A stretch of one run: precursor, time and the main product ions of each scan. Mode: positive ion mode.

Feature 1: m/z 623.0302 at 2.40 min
{"msms": [[393.971,40],[475.995,35],[477.989,38],[540.006,86],[558.015,35],[623.033,100]]}

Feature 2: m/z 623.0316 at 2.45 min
{"msms": [[393.970,37],[475.994,29],[477.988,33],[540.005,81],[558.016,31],[623.032,100]]}

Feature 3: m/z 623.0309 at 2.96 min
{"msms": [[393.970,33],[455.986,32],[475.993,42],[477.991,35],[540.006,84],[558.018,29],[623.032,100]]}

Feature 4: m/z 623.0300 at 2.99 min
{"msms": [[331.952,24],[393.971,35],[475.995,29],[477.989,33],[540.006,82],[558.018,34],[623.033,100]]}

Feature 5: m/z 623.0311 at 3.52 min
{"msms": [[393.971,36],[477.990,31],[540.005,84],[558.017,30],[623.032,100]]}

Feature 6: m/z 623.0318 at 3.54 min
{"msms": [[393.971,35],[413.976,24],[475.993,29],[477.991,34],[540.006,79],[558.016,28],[623.033,100]]}

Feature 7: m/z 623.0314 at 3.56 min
{"msms": [[393.970,29],[477.988,44],[540.008,88],[623.031,100]]}

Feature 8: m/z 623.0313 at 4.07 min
{"msms": [[393.970,50],[455.988,33],[475.993,34],[477.988,52],[540.006,100],[623.033,100]]}

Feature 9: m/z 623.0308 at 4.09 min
{"msms": [[393.970,32],[475.995,28],[477.992,40],[540.004,71],[558.019,33],[623.033,100]]}

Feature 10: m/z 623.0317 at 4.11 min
{"msms": [[393.972,35],[477.990,40],[540.006,99],[623.032,100]]}

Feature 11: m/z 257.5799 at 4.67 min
{"msms": [[109.076,100],[127.032,45],[155.063,80],[167.081,69]]}

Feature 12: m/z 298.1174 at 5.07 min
{"msms": [[236.118,49],[237.123,13],[281.115,98],[282.118,17],[298.118,100]]}

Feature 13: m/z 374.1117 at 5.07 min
{"msms": [[315.101,14],[374.113,100]]}

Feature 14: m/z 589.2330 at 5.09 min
{"msms": [[282.124,15],[283.128,4],[324.145,12],[341.172,100],[342.174,17]]}

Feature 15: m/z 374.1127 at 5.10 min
{"msms": [[315.100,13],[316.103,4],[328.106,3],[374.113,100]]}

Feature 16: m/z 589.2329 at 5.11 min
{"msms": [[282.123,15],[283.126,4],[324.146,10],[341.172,100],[342.176,20]]}

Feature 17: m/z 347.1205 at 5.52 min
{"msms": [[158.059,6],[160.076,3],[162.055,5],[183.055,7],[184.058,4],[186.054,3],[204.065,6],[300.113,100],[301.116,23],[302.121,3],[303.099,4],[328.107,3],[331.095,28],[332.098,5],[345.106,6],[347.121,38]]}

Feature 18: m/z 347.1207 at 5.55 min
{"msms": [[158.059,5],[162.054,6],[183.055,11],[184.057,10],[186.054,5],[201.066,6],[202.069,5],[300.113,100],[301.117,24],[303.099,6],[328.109,4],[331.095,28],[332.097,8],[345.106,19],[347.122,47]]}

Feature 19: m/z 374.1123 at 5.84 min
{"msms": [[286.098,4],[287.081,10],[288.086,4],[297.089,9],[313.085,8],[314.092,100],[315.096,21],[316.101,2],[342.087,7],[360.099,4],[374.113,68]]}

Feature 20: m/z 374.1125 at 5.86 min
{"msms": [[286.097,5],[287.081,10],[288.086,3],[297.088,9],[313.084,8],[314.092,100],[315.095,22],[342.087,6],[360.097,4],[374.113,75]]}

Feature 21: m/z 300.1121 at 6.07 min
{"msms": [[298.251,9],[300.113,100]]}

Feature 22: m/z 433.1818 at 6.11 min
{"msms": [[138.066,11],[146.023,100],[147.027,9],[178.049,11],[191.045,9],[401.156,63],[402.159,14],[433.183,69]]}

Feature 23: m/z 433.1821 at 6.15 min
{"msms": [[138.066,8],[146.023,100],[147.027,6],[165.065,3],[178.050,9],[191.045,6],[310.083,3],[401.156,44],[402.158,9],[433.183,48]]}

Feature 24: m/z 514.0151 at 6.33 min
{"msms": [[91.054,100],[92.057,9],[375.154,9],[471.145,20],[473.161,14],[512.019,39],[514.016,98]]}

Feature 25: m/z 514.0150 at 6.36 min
{"msms": [[91.054,100],[375.155,12],[471.145,20],[473.161,18],[512.017,51],[514.016,87]]}

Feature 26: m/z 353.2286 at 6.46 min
{"msms": [[95.060,7],[109.075,4],[140.118,100],[141.048,10],[141.120,7],[142.054,2],[143.063,4],[353.229,3]]}

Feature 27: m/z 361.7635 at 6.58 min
{"msms": [[95.059,6],[140.118,100],[141.120,7],[360.098,17]]}

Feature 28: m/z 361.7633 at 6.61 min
{"msms": [[140.117,100],[141.120,9],[156.078,5],[360.098,14]]}

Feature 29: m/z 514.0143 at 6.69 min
{"msms": [[91.054,27],[92.057,2],[118.065,6],[134.060,3],[197.967,3],[199.965,2],[218.104,2],[224.991,3],[226.989,3],[276.885,3],[278.883,7],[280.882,3],[376.949,9],[378.947,18],[379.951,2],[380.945,7],[512.018,48],[514.015,100]]}

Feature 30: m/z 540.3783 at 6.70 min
{"msms": [[140.118,20],[141.122,2],[540.379,100]]}

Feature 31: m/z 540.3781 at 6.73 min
{"msms": [[95.060,2],[140.118,20],[141.121,2],[495.320,2],[540.379,100]]}

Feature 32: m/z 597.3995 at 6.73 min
{"msms": [[140.118,67],[141.121,5],[191.179,3],[352.300,2],[370.312,2],[396.290,10],[397.292,3],[414.300,3],[597.401,100]]}

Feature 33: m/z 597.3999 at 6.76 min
{"msms": [[140.118,73],[141.121,5],[191.179,3],[352.299,2],[370.310,2],[396.289,11],[397.294,3],[414.300,3],[440.280,2],[597.401,100]]}

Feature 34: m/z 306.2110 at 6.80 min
{"msms": [[81.069,6],[95.060,9],[95.085,7],[105.069,9],[107.085,5],[109.101,6],[121.101,4],[123.116,8],[137.132,5],[140.117,100],[141.121,7],[160.076,7],[191.179,6],[196.060,6],[276.201,9],[290.197,12],[290.700,6],[297.206,7]]}

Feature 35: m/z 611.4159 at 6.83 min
{"msms": [[95.061,2],[140.118,67],[141.121,5],[191.179,2],[394.273,2],[396.290,3],[408.325,2],[440.279,4],[472.319,5],[473.322,2],[611.417,100]]}

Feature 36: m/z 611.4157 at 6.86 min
{"msms": [[95.060,2],[138.102,2],[140.118,68],[141.120,5],[191.180,2],[394.275,3],[396.289,21],[397.292,7],[440.279,6],[441.284,2],[472.319,3],[579.392,3],[611.417,100]]}

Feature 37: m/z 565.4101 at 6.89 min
{"msms": [[138.054,8],[140.118,84],[141.121,7],[152.070,5],[164.071,10],[166.086,15],[178.086,5],[191.179,18],[192.102,3],[206.118,4],[220.096,16],[270.149,5],[408.289,20],[409.294,6],[426.300,100],[427.303,28],[428.307,4],[565.411,20]]}

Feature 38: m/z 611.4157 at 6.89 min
{"msms": [[140.118,63],[141.121,5],[191.179,4],[394.275,3],[396.289,28],[397.293,9],[440.280,6],[470.327,18],[471.329,6],[472.325,3],[579.391,3],[611.417,100]]}

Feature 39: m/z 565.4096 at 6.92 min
{"msms": [[138.054,8],[140.118,89],[141.121,6],[152.070,6],[164.070,11],[166.085,15],[178.086,6],[191.179,18],[192.101,4],[206.117,4],[220.096,16],[270.149,5],[408.289,21],[409.293,6],[426.300,100],[427.303,29],[428.307,5],[565.411,22]]}

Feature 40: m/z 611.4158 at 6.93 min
{"msms": [[140.118,68],[141.121,6],[191.178,6],[396.290,21],[397.294,5],[440.281,4],[470.326,22],[471.331,9],[611.417,100]]}

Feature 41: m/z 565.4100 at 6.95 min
{"msms": [[138.054,10],[140.118,86],[141.047,7],[141.120,7],[152.070,7],[164.070,13],[166.086,18],[178.085,7],[191.179,22],[192.101,4],[220.096,18],[270.148,6],[408.289,23],[409.293,6],[426.299,100],[427.303,28],[504.340,5],[565.410,20]]}

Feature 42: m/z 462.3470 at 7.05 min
{"msms": [[140.118,4],[174.102,10],[188.118,7],[191.179,5],[200.118,15],[202.133,15],[228.149,9],[240.149,6],[256.145,15],[444.337,13],[445.340,5],[462.347,100]]}

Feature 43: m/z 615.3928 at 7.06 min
{"msms": [[140.118,100],[141.120,8],[188.037,2],[191.179,5],[214.052,3],[216.069,5],[270.079,4],[458.272,6],[476.283,17],[477.286,5],[612.420,10],[613.423,2],[615.393,11]]}

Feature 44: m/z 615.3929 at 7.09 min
{"msms": [[140.118,100],[141.121,9],[191.179,6],[214.053,3],[216.069,5],[270.079,4],[458.273,6],[476.283,18],[477.286,5],[612.420,11],[613.423,3],[615.394,11]]}

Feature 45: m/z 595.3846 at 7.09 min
{"msms": [[95.060,1],[140.118,14],[141.121,1],[191.178,1],[454.331,2],[455.331,1],[550.326,1],[593.369,1],[595.385,100]]}

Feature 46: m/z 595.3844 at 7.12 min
{"msms": [[95.061,1],[126.102,1],[140.118,15],[141.122,1],[191.178,1],[454.331,2],[455.336,1],[490.263,1],[550.328,1],[595.385,100]]}

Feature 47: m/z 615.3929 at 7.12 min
{"msms": [[140.118,100],[141.121,9],[191.179,5],[214.053,2],[216.070,4],[270.079,3],[458.272,4],[476.283,15],[477.286,5],[612.420,15],[613.423,4],[615.394,11]]}

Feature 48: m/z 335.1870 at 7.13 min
{"msms": [[95.085,5],[104.070,7],[109.076,8],[141.048,10],[155.063,8],[170.075,5],[216.080,8],[328.181,6],[335.188,100]]}

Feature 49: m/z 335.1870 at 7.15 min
{"msms": [[104.071,8],[109.075,7],[141.047,12],[155.064,10],[160.075,5],[170.075,5],[216.080,8],[335.187,100]]}

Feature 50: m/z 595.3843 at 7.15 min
{"msms": [[140.118,23],[141.121,2],[191.179,3],[454.332,2],[490.263,10],[491.264,3],[565.294,3],[595.385,100]]}

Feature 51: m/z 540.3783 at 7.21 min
{"msms": [[95.060,1],[140.118,22],[141.121,2],[191.180,1],[495.320,1],[537.380,1],[540.380,100]]}

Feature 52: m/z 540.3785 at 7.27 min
{"msms": [[140.118,23],[141.121,1],[191.178,2],[490.261,2],[540.380,100]]}

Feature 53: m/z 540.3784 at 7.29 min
{"msms": [[140.118,27],[141.121,2],[191.178,2],[540.379,100]]}

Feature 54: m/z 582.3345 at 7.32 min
{"msms": [[140.118,9],[141.047,12],[186.102,11],[187.109,6],[191.178,8],[212.118,11],[213.125,6],[227.140,9],[257.225,6],[334.122,5],[440.316,10],[456.336,6],[520.336,6],[564.325,100],[565.327,42],[566.328,10],[580.357,7],[582.337,10]]}

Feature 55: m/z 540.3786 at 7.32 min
{"msms": [[140.118,32],[540.379,100]]}

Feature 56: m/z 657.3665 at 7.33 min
{"msms": [[141.047,10],[186.102,10],[212.117,9],[227.141,9],[257.115,8],[257.226,12],[264.116,8],[271.131,9],[290.132,15],[308.105,10],[334.122,11],[520.335,20],[521.340,9],[564.326,79],[565.329,29],[582.335,100],[583.338,40],[584.340,9]]}

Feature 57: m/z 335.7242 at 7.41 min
{"msms": [[81.070,4],[195.106,4],[276.212,7],[290.211,4],[298.208,10],[298.709,5],[299.216,100],[299.717,39],[300.218,7],[335.723,5]]}

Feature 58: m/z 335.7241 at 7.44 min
{"msms": [[233.151,7],[276.213,5],[289.202,5],[290.213,5],[298.209,12],[298.709,7],[299.216,100],[299.718,40],[300.219,11],[335.724,5]]}

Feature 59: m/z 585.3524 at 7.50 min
{"msms": [[140.117,8],[191.178,5],[210.110,5],[348.252,4],[422.270,6],[434.341,5],[438.298,5],[440.314,9],[476.282,5],[493.390,20],[494.393,6],[511.400,7],[565.295,5],[568.423,5],[582.390,24],[583.312,7],[583.393,15],[585.353,100]]}

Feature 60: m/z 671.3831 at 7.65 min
{"msms": [[166.049,2],[174.075,4],[191.179,2],[216.080,26],[217.082,3],[233.149,38],[234.152,4],[426.301,10],[427.304,3],[438.301,6],[439.302,2],[440.315,3],[456.311,100],[457.314,29],[458.316,4],[671.383,4]]}

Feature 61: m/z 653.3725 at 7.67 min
{"msms": [[141.048,5],[216.080,17],[420.290,2],[426.301,2],[438.300,100],[439.304,28],[440.309,5],[580.359,4],[653.375,5]]}

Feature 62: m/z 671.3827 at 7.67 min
{"msms": [[174.076,2],[216.080,22],[217.083,2],[233.150,17],[426.301,13],[427.304,4],[438.300,8],[440.317,2],[456.311,100],[457.314,29],[458.316,4],[671.383,4]]}

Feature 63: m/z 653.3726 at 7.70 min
{"msms": [[140.118,6],[141.048,4],[216.080,16],[420.290,2],[438.300,100],[439.304,30],[440.308,5],[580.358,4],[653.375,4]]}

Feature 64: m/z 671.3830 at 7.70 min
{"msms": [[216.080,26],[233.149,9],[426.301,14],[427.304,5],[438.300,8],[439.304,3],[440.316,2],[456.311,100],[457.315,30],[458.317,4],[671.386,3]]}

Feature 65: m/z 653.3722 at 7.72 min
{"msms": [[140.118,23],[141.047,4],[191.179,2],[216.080,18],[420.291,3],[426.300,3],[438.300,100],[439.304,29],[440.309,6],[472.307,2],[580.357,3],[653.375,5]]}

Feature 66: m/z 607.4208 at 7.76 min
{"msms": [[138.054,4],[140.118,100],[141.048,4],[141.121,7],[152.070,12],[164.070,13],[166.086,21],[178.086,7],[191.179,9],[270.149,5],[284.164,3],[408.290,20],[409.294,5],[468.310,48],[469.314,16],[504.341,6],[548.329,3],[607.422,17]]}

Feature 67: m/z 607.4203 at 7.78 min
{"msms": [[138.054,4],[140.118,100],[141.048,3],[141.121,7],[152.070,13],[164.070,12],[166.086,20],[178.086,7],[191.179,10],[270.149,4],[284.164,3],[408.290,20],[409.292,6],[468.311,52],[469.314,16],[470.318,3],[504.341,3],[607.422,17]]}

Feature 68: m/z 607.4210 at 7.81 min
{"msms": [[138.055,4],[140.118,100],[141.121,8],[152.070,12],[164.070,14],[166.086,20],[178.086,5],[191.179,9],[204.102,3],[218.117,2],[270.149,5],[284.164,4],[408.290,20],[409.293,6],[468.311,51],[469.315,15],[470.317,3],[607.422,18]]}

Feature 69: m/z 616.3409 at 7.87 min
{"msms": [[140.118,5],[141.048,8],[170.074,21],[191.179,6],[216.079,9],[281.092,5],[438.299,15],[439.303,8],[440.313,5],[481.389,5],[518.320,7],[536.331,17],[537.334,7],[554.341,20],[555.344,7],[572.350,8],[614.361,6],[616.341,100]]}

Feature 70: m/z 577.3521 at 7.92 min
{"msms": [[191.179,21],[220.096,11],[394.274,26],[408.289,15],[426.299,100],[427.303,31],[438.299,32],[438.373,28],[439.303,11],[439.375,10],[440.280,16],[442.295,12],[456.310,54],[457.313,16],[458.290,20],[513.331,16],[559.337,17],[577.347,20]]}

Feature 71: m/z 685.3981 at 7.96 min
{"msms": [[180.101,3],[191.179,2],[216.079,22],[422.304,3],[438.301,4],[440.315,34],[441.319,10],[470.326,100],[471.329,31],[472.332,5],[685.399,5]]}

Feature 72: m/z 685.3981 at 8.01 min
{"msms": [[191.179,3],[216.080,22],[217.083,3],[234.112,2],[422.304,2],[438.301,3],[440.316,34],[441.319,10],[442.322,2],[470.327,100],[471.330,31],[472.332,4],[685.402,5]]}

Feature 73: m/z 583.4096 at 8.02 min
{"msms": [[141.048,6],[191.179,9],[226.158,8],[418.347,21],[419.351,6],[434.342,16],[436.357,10],[438.301,5],[440.316,27],[456.311,20],[462.337,15],[463.339,5],[504.342,7],[512.338,16],[565.398,10],[566.342,25],[567.345,11],[583.411,100]]}

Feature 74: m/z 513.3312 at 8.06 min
{"msms": [[232.096,2],[394.310,3],[438.300,6],[440.316,100],[441.319,39],[442.322,6],[513.331,18]]}

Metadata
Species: Hyrtios (sponge)
Method: C18 reversed phase, positive ESI, Bruker ImpactII Qq-TOF
Setting: Solomon Islands
Material: frozen sponge tissue
Extract: dichloromethane-methanol (1:1)
Data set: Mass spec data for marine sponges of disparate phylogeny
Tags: Marine sponge, Natural products
Repository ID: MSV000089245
